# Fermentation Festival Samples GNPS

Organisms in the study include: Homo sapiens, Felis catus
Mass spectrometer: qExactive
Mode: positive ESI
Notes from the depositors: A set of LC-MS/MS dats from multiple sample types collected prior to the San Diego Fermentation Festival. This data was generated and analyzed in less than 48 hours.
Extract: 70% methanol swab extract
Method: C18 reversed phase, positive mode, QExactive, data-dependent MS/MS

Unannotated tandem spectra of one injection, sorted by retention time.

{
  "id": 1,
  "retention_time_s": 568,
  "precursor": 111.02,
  "mz_array": [110.0716, 111.0443, 111.0554, 111.0680, 111.0919],
  "intensity_array": [3, 1, 1, 2, 100]
}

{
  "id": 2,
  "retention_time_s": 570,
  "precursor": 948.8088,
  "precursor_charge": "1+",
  "mz_array": [197.0113, 213.0064, 214.9854, 229.0011, 232.9956, 240.9832, 247.0124, 254.9621, 254.9989, 256.9784, 267.0888, 268.9775, 270.9931, 281.1049, 283.0844, 297.1000, 325.0763, 339.0923, 435.2766, 493.2651, 601.4857, 769.6726],
  "intensity_array": [15, 27, 31, 100, 11, 15, 21, 24, 15, 11, 14, 14, 10, 20, 12, 12, 25, 11, 11, 11, 68, 81]
}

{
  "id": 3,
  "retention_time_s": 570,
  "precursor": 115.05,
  "mz_array": [115.0504, 115.0873, 115.0948, 115.1229],
  "intensity_array": [37, 15, 100, 3]
}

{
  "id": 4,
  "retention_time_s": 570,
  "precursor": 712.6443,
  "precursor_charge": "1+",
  "mz_array": [109.1014, 111.1171, 123.1170, 137.1325, 267.2679, 383.3144, 411.3462, 439.3817, 607.5651],
  "intensity_array": [19, 8, 11, 5, 12, 4, 100, 5, 27]
}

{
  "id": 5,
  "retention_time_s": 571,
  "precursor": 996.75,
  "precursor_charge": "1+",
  "mz_array": [147.1199, 209.0480, 213.0066, 214.9851, 229.0012, 240.9834, 247.0111, 254.9641, 254.9982, 267.0892, 268.9791, 281.1057, 283.0845, 293.1422, 297.1001, 325.0771, 339.0919, 379.2514, 409.1720, 433.2985, 493.2664, 601.4849],
  "intensity_array": [50, 42, 21, 32, 100, 18, 23, 32, 36, 30, 19, 33, 21, 42, 24, 62, 37, 23, 38, 62, 19, 82]
}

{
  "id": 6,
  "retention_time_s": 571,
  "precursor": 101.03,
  "mz_array": [101.0349, 101.0713, 101.0793, 101.1077],
  "intensity_array": [76, 100, 25, 40]
}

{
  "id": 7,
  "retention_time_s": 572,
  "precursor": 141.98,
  "mz_array": [100.0509, 100.0873, 100.9572, 111.0920, 112.0873, 113.9640, 118.9675, 124.0872, 125.1076],
  "intensity_array": [100, 17, 9, 5, 6, 15, 69, 7, 15]
}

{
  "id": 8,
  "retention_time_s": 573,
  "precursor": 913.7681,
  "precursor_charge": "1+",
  "mz_array": [240.9833, 254.9625, 254.9989, 256.9781, 257.0156, 258.9929, 268.9778, 270.9937, 272.9727, 273.0073, 274.9885, 289.0042, 325.0772, 327.0932, 339.0564, 339.0931, 341.0710, 341.1105, 409.1697, 493.2628, 507.2811, 577.3555],
  "intensity_array": [69, 100, 71, 40, 8, 8, 43, 24, 18, 4, 23, 11, 37, 9, 5, 21, 11, 9, 4, 12, 4, 4]
}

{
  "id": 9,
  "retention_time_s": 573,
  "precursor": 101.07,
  "mz_array": [101.0350, 101.0714, 101.0793, 101.1077],
  "intensity_array": [61, 100, 22, 27]
}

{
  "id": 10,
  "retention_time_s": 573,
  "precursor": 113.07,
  "mz_array": [113.0598, 113.0713, 113.0837, 113.0904, 113.1075],
  "intensity_array": [16, 74, 16, 99, 100]
}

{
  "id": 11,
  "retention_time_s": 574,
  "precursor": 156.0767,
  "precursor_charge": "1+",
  "mz_array": [110.0715, 114.0663, 139.0740, 156.0804],
  "intensity_array": [100, 14, 18, 15]
}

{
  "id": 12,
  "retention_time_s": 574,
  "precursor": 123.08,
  "mz_array": [123.0573, 123.0795, 123.0919, 123.1169],
  "intensity_array": [3, 100, 68, 4]
}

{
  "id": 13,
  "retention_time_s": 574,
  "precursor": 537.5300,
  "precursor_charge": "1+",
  "mz_array": [281.2949, 282.2788, 299.3051],
  "intensity_array": [23, 100, 13]
}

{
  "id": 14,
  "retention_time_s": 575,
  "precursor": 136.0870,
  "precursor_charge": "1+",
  "mz_array": [107.0605, 109.0109, 109.0763, 119.0603, 121.0897, 136.0869],
  "intensity_array": [1, 2, 31, 7, 1, 100]
}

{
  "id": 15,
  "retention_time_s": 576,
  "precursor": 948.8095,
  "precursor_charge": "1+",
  "mz_array": [197.0116, 213.0063, 214.9855, 229.0012, 232.9968, 240.9830, 247.0117, 254.9626, 254.9989, 256.9771, 267.0903, 268.9780, 270.9928, 281.1053, 283.0847, 297.0995, 325.0772, 339.0933, 435.2774, 449.2904, 601.4855, 769.6730],
  "intensity_array": [18, 29, 33, 100, 12, 14, 26, 27, 19, 10, 14, 15, 11, 22, 14, 14, 24, 13, 10, 9, 70, 67]
}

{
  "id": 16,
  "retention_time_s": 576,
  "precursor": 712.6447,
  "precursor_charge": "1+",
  "mz_array": [109.1015, 111.1171, 123.1170, 137.1324, 267.2669, 383.3155, 411.3466, 439.3772, 607.5654],
  "intensity_array": [24, 7, 10, 6, 11, 6, 100, 7, 24]
}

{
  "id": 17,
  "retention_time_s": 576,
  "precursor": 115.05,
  "mz_array": [115.0503, 115.0755, 115.0873, 115.0951, 115.1234],
  "intensity_array": [45, 13, 23, 100, 16]
}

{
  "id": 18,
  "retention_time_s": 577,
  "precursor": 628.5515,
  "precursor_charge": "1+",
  "mz_array": [109.1013, 111.1170, 123.1169, 137.1321, 211.2059, 239.2366, 327.2522, 355.2840, 383.3150, 411.3464, 523.4717],
  "intensity_array": [32, 10, 19, 13, 35, 15, 10, 100, 74, 7, 46]
}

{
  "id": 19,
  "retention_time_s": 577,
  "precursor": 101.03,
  "mz_array": [101.0349, 101.0713, 101.0793, 101.1078],
  "intensity_array": [58, 100, 21, 32]
}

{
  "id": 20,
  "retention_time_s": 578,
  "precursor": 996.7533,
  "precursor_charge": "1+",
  "mz_array": [147.1199, 209.0477, 213.0061, 214.9859, 229.0011, 240.9832, 247.0119, 254.9617, 254.9985, 267.0890, 268.9778, 281.1043, 283.0837, 293.1418, 297.1009, 325.0768, 339.0925, 379.2514, 409.1710, 411.1874, 433.2986, 601.4843],
  "intensity_array": [60, 48, 26, 28, 100, 19, 33, 41, 28, 27, 18, 51, 28, 37, 28, 74, 42, 26, 44, 23, 77, 96]
}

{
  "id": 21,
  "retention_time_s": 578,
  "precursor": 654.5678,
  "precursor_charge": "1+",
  "mz_array": [109.1017, 111.1170, 121.1011, 123.1167, 123.1259, 135.1168, 137.1328, 176.8093, 193.1936, 211.2053, 237.2212, 247.2417, 265.2524, 355.2837, 381.3003, 383.3173, 409.3315, 491.1583, 549.4880, 617.8515],
  "intensity_array": [31, 16, 6, 14, 3, 5, 5, 3, 4, 16, 5, 6, 7, 100, 21, 19, 54, 4, 42, 4]
}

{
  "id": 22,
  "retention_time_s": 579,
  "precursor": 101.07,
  "mz_array": [101.0349, 101.0713, 101.0793, 101.1077],
  "intensity_array": [56, 100, 24, 30]
}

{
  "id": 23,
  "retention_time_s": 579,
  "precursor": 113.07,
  "mz_array": [113.0599, 113.0713, 113.0839, 113.0905, 113.1075],
  "intensity_array": [11, 63, 14, 77, 100]
}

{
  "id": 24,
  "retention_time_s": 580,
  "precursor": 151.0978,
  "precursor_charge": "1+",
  "mz_array": [107.0858, 109.0764, 110.0715, 111.0793, 124.0870, 134.0714, 151.0977],
  "intensity_array": [6, 7, 48, 73, 14, 11, 100]
}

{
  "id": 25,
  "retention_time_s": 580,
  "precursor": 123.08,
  "mz_array": [101.8558, 108.0560, 123.0795],
  "intensity_array": [2, 3, 100]
}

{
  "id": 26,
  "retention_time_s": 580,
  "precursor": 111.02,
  "mz_array": [110.0715, 111.0443, 111.0563, 111.0678, 111.0919],
  "intensity_array": [4, 1, 1, 2, 100]
}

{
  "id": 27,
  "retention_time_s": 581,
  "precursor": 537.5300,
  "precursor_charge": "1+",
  "mz_array": [281.2948, 282.2787, 299.3052],
  "intensity_array": [23, 100, 12]
}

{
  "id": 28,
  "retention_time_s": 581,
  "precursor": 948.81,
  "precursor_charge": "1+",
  "mz_array": [197.0114, 198.9906, 213.0063, 214.9857, 229.0012, 232.9959, 240.9831, 247.0118, 254.9625, 254.9987, 256.9781, 267.0894, 268.9776, 281.1053, 283.0842, 297.0995, 299.0790, 325.0774, 435.2762, 493.2655, 601.4855, 769.6727],
  "intensity_array": [19, 10, 30, 34, 100, 11, 14, 21, 22, 18, 10, 17, 12, 22, 13, 13, 11, 23, 13, 12, 66, 71]
}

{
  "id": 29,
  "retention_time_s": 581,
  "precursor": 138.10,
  "mz_array": [110.0716, 111.0916, 120.0558, 121.0762, 138.1024],
  "intensity_array": [3, 6, 1, 33, 100]
}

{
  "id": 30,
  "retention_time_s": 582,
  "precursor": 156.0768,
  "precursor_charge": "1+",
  "mz_array": [110.0715, 114.0665, 139.0742, 156.0807],
  "intensity_array": [100, 18, 21, 15]
}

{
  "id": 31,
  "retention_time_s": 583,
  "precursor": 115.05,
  "mz_array": [115.0504, 115.0873, 115.0948, 115.1232],
  "intensity_array": [40, 17, 100, 5]
}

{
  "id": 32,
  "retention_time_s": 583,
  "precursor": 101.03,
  "mz_array": [101.0349, 101.0714, 101.0793, 101.1077],
  "intensity_array": [57, 100, 22, 30]
}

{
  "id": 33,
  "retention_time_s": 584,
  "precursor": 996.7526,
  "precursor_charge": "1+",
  "mz_array": [147.1198, 209.0476, 213.0064, 214.9855, 229.0012, 247.0114, 254.9621, 254.9981, 256.9787, 267.0894, 268.9776, 281.1048, 283.0831, 293.1410, 297.0993, 325.0772, 339.0914, 379.2522, 409.1698, 433.2986, 493.2657, 601.4856],
  "intensity_array": [57, 47, 28, 33, 91, 26, 29, 30, 16, 31, 22, 34, 24, 53, 24, 65, 36, 27, 39, 70, 20, 100]
}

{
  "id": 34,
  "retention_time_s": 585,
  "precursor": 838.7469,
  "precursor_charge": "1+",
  "mz_array": [109.1014, 111.1171, 123.1165, 137.1323, 211.2053, 235.2376, 263.2380, 299.2578, 523.4714, 565.4835, 593.5112, 823.7557],
  "intensity_array": [38, 10, 16, 7, 20, 5, 7, 23, 100, 44, 37, 6]
}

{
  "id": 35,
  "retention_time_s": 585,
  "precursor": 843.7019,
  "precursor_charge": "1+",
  "mz_array": [109.1017, 321.2397, 321.2744, 523.4735, 559.4325, 565.4820, 587.4638, 615.4951, 843.7031],
  "intensity_array": [3, 76, 3, 9, 7, 4, 57, 43, 100]
}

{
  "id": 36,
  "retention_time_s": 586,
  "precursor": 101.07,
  "mz_array": [101.0349, 101.0713, 101.0792, 101.1077],
  "intensity_array": [57, 100, 18, 29]
}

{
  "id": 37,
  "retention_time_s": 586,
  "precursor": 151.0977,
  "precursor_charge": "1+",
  "mz_array": [107.0858, 109.0764, 109.1015, 110.0715, 111.0793, 124.0870, 134.0713, 151.0977],
  "intensity_array": [5, 8, 2, 49, 77, 15, 12, 100]
}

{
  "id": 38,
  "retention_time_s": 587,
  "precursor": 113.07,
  "mz_array": [113.0597, 113.0713, 113.0838, 113.0904, 113.1075],
  "intensity_array": [12, 69, 14, 88, 100]
}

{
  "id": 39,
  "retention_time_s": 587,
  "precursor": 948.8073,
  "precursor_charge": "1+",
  "mz_array": [197.0114, 213.0064, 214.9855, 229.0011, 232.9962, 240.9829, 247.0116, 254.9624, 254.9986, 256.9775, 267.0896, 268.9781, 270.9941, 281.1051, 283.0834, 297.1007, 325.0774, 339.0923, 435.2787, 493.2641, 601.4860, 769.6719],
  "intensity_array": [13, 29, 31, 100, 11, 14, 23, 20, 19, 9, 14, 9, 10, 21, 13, 12, 23, 13, 12, 8, 62, 67]
}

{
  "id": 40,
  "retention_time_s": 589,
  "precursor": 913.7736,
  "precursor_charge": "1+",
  "mz_array": [240.9828, 254.9624, 254.9986, 256.9776, 257.0144, 258.9947, 268.9783, 270.9944, 272.9729, 273.0074, 274.9887, 289.0041, 290.9840, 325.0765, 327.0906, 339.0579, 339.0929, 341.0708, 341.1099, 493.2643, 577.3602],
  "intensity_array": [72, 100, 77, 46, 11, 15, 48, 29, 17, 5, 24, 5, 4, 47, 5, 4, 26, 12, 5, 18, 4]
}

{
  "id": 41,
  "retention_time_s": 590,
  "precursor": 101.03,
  "mz_array": [100.1178, 101.0349, 101.0713, 101.0793, 101.1077],
  "intensity_array": [1, 61, 100, 21, 31]
}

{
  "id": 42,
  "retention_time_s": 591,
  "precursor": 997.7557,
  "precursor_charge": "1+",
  "mz_array": [147.1198, 209.0475, 213.0069, 214.9862, 229.0012, 230.0014, 247.0117, 254.9629, 254.9987, 281.1049, 283.0838, 293.1414, 297.0995, 325.0762, 326.0783, 339.0926, 409.1683, 410.1734, 433.2959, 434.2999, 601.4867, 602.4869],
  "intensity_array": [47, 36, 25, 27, 100, 28, 22, 20, 29, 40, 22, 31, 20, 46, 21, 22, 26, 20, 47, 35, 36, 66]
}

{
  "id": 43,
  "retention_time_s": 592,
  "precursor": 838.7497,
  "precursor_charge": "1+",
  "mz_array": [109.1015, 111.1172, 121.1021, 123.1169, 135.1169, 164.1177, 211.2055, 235.2417, 235.8497, 239.2362, 245.2264, 253.9006, 263.2372, 299.2575, 381.8931, 523.4714, 551.5034, 565.4832, 593.5149, 712.3730],
  "intensity_array": [48, 21, 5, 33, 5, 5, 27, 6, 5, 6, 5, 4, 17, 23, 5, 100, 6, 61, 32, 4]
}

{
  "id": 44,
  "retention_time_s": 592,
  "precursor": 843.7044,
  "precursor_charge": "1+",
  "mz_array": [109.1013, 157.0882, 247.9783, 293.2094, 321.2395, 523.4713, 559.4336, 565.4830, 587.4622, 615.4951, 843.7036],
  "intensity_array": [2, 2, 2, 7, 51, 6, 6, 6, 48, 35, 100]
}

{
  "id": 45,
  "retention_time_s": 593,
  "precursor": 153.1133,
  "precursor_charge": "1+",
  "mz_array": [101.0118, 110.0715, 111.0802, 111.0919, 112.0362, 112.0872, 117.9595, 135.9701, 136.0869, 153.1133],
  "intensity_array": [3, 11, 5, 20, 3, 100, 6, 3, 29, 49]
}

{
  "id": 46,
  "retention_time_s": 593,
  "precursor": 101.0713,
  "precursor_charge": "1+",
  "mz_array": [101.0350, 101.0714, 101.0793, 101.1077],
  "intensity_array": [58, 100, 21, 27]
}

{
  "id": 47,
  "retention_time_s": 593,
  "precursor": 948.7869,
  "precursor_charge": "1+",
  "mz_array": [197.0114, 213.0063, 214.9856, 229.0012, 232.9955, 240.9832, 247.0116, 254.9626, 254.9987, 256.9772, 267.0895, 268.9776, 270.9933, 281.1053, 283.0840, 297.0999, 325.0767, 339.0929, 435.2775, 493.2639, 601.4852, 769.6725],
  "intensity_array": [15, 33, 31, 100, 12, 16, 22, 21, 18, 8, 16, 14, 8, 19, 14, 11, 25, 10, 14, 10, 68, 76]
}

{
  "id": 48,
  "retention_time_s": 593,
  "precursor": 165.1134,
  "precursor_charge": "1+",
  "mz_array": [107.0605, 109.0765, 109.1015, 110.0715, 111.0794, 111.0919, 119.0858, 121.0762, 122.0714, 123.0666, 123.0801, 123.0918, 123.1169, 124.0502, 124.0870, 125.0947, 136.0867, 137.0597, 137.0961, 138.1023, 148.0869, 165.1135],
  "intensity_array": [9, 4, 2, 5, 4, 10, 4, 5, 16, 10, 5, 14, 2, 2, 62, 14, 2, 2, 4, 9, 36, 100]
}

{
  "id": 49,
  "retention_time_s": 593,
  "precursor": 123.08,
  "mz_array": [105.1445, 106.0657, 123.0796],
  "intensity_array": [2, 1, 100]
}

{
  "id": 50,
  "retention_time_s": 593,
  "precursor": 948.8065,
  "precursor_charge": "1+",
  "mz_array": [197.0112, 198.9904, 213.0065, 214.9856, 229.0012, 232.9962, 240.9828, 247.0118, 254.9625, 254.9987, 256.9783, 267.0900, 268.9787, 270.9929, 281.1047, 283.0843, 297.1003, 325.0769, 339.0912, 435.2763, 601.4853, 769.6724],
  "intensity_array": [15, 10, 25, 32, 100, 12, 15, 22, 19, 17, 9, 14, 12, 9, 20, 12, 11, 23, 10, 15, 63, 67]
}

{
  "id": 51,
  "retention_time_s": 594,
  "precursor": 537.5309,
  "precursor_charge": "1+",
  "mz_array": [281.2947, 282.2787, 299.3051, 300.0634],
  "intensity_array": [23, 100, 13, 3]
}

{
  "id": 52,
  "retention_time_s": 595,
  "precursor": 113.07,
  "mz_array": [113.0714, 113.0838, 113.0904, 113.1074],
  "intensity_array": [72, 15, 77, 100]
}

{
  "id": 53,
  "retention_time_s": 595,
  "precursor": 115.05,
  "mz_array": [115.0503, 115.0870, 115.0947, 115.1232],
  "intensity_array": [44, 20, 100, 16]
}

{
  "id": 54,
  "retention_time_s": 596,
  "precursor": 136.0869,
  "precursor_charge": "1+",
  "mz_array": [107.0605, 108.0562, 109.0112, 109.0763, 119.0605, 121.0508, 121.0636, 121.0884, 136.0867],
  "intensity_array": [3, 1, 1, 30, 7, 1, 1, 1, 100]
}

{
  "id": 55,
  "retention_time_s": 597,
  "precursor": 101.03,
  "mz_array": [101.0349, 101.0712, 101.0792, 101.1076],
  "intensity_array": [62, 100, 23, 28]
}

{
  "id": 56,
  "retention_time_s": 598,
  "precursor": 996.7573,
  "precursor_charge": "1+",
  "mz_array": [147.1198, 209.0480, 213.0058, 214.9854, 229.0012, 240.9843, 247.0106, 254.9624, 254.9996, 267.0901, 268.9792, 281.1055, 283.0843, 293.1408, 297.0994, 325.0766, 339.0926, 341.0719, 379.2521, 409.1704, 433.2975, 601.4854],
  "intensity_array": [48, 41, 32, 30, 100, 21, 18, 29, 21, 32, 17, 38, 24, 40, 17, 77, 37, 17, 21, 41, 59, 82]
}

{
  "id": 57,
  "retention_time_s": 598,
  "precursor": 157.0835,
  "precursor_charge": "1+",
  "mz_array": [111.0745, 111.0811, 111.0921, 115.9643, 121.1015, 133.9745, 139.1119, 157.0839],
  "intensity_array": [3, 5, 5, 100, 4, 16, 5, 51]
}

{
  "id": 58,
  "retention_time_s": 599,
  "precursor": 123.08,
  "mz_array": [123.0796, 123.0917, 123.1170],
  "intensity_array": [100, 71, 14]
}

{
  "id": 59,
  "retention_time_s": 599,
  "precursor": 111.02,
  "mz_array": [110.0716, 111.0555, 111.0677, 111.0919],
  "intensity_array": [5, 1, 2, 100]
}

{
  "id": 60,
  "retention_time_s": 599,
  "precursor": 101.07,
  "mz_array": [101.0349, 101.0713, 101.0793, 101.1077],
  "intensity_array": [65, 100, 24, 27]
}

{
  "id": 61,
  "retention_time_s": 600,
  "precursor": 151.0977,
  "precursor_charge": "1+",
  "mz_array": [107.0608, 107.0857, 109.0762, 110.0715, 111.0793, 124.0869, 133.1012, 134.0712, 151.0976],
  "intensity_array": [3, 5, 7, 48, 70, 15, 2, 11, 100]
}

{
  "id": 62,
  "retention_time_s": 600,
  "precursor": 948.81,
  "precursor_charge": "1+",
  "mz_array": [197.0116, 213.0064, 214.9853, 229.0011, 232.9960, 240.9828, 247.0116, 254.9627, 254.9985, 256.9769, 267.0894, 268.9773, 270.9930, 281.1051, 283.0841, 299.0791, 325.0771, 339.0929, 435.2781, 493.2656, 601.4849, 769.6731],
  "intensity_array": [14, 32, 31, 100, 13, 16, 21, 17, 17, 9, 16, 13, 8, 21, 10, 9, 24, 10, 12, 10, 60, 68]
}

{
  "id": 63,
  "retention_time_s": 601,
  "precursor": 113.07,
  "mz_array": [113.0601, 113.0712, 113.0838, 113.0904, 113.1074],
  "intensity_array": [18, 79, 14, 93, 100]
}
